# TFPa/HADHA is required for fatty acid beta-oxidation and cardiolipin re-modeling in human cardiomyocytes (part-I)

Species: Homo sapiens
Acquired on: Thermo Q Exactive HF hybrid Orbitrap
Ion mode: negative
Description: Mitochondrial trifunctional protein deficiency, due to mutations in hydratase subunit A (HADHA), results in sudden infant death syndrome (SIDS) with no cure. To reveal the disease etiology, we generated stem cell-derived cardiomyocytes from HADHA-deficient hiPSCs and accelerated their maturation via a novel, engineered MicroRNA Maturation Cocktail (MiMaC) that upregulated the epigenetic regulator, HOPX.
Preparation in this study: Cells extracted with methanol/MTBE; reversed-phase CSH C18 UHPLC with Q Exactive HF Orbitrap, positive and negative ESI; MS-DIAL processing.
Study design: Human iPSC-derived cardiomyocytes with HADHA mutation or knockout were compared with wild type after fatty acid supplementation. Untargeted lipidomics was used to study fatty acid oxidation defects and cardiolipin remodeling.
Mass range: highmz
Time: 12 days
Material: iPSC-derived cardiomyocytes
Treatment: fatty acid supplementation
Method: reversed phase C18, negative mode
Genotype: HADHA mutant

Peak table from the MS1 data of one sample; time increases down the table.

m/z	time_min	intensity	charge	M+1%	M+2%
1578.0975	5.19	1.1e5	-	-	-
1686.2031	5.19	3.6e4	1	87	69
1297.8354	5.20	5.5e4	1	76	38
1614.1147	5.20	4.1e4	1	100	66
1657.1499	5.20	3.4e4	-	-	-
1255.7896	5.20	3.2e4	1	76	-
1545.1428	5.20	2.9e4	-	-	-
1464.9015	5.20	6.5e4	1	72	34
1683.1815	5.20	4.6e4	-	-	-
1589.0985	5.20	4.3e4	-	-	-
1725.1948	5.20	2.5e4	1	106	90
1699.1823	5.20	2.4e4	1	122	82
1276.0190	5.21	1.9e5	1	75	37
1536.0516	5.21	5.6e4	-	-	-
1511.0259	5.21	3.4e4	-	-	-
1480.0693	5.22	2.0e5	1	92	-
1438.0249	5.22	1.2e5	1	94	-
1440.0838	5.22	1.1e5	-	-	-
1436.0967	5.22	9.9e4	1	99	-
1567.1038	5.22	4.5e4	-	-	-
1543.9955	5.22	4.0e4	-	-	-
1445.1022	5.22	3.5e4	-	-	-
1372.0629	5.22	2.5e4	-	-	-
1486.0326	5.22	2.5e4	1	90	-
1503.1442	5.22	2.5e4	-	-	-
1418.9872	5.22	2.4e4	1	129	-
1470.1214	5.23	1.4e5	1	76	-
1485.1372	5.23	6.2e4	-	-	-
1646.1979	5.23	5.5e4	1	83	-
1394.9868	5.23	3.4e4	-	-	-
1262.6415	5.23	7.6e4	1	44	-
1623.5700	5.23	4.7e4	2	189	-
1738.2197	5.23	3.5e4	-	-	-
1396.0118	5.24	1.3e5	-	-	-
1432.0209	5.24	8.5e4	-	-	-
1343.8160	5.24	6.9e4	1	73	-
1715.6787	5.24	6.6e4	2	211	-
1611.5724	5.24	4.2e4	-	-	-
1294.8680	5.24	3.9e4	-	-	-
1246.8548	5.24	3.3e4	-	-	-
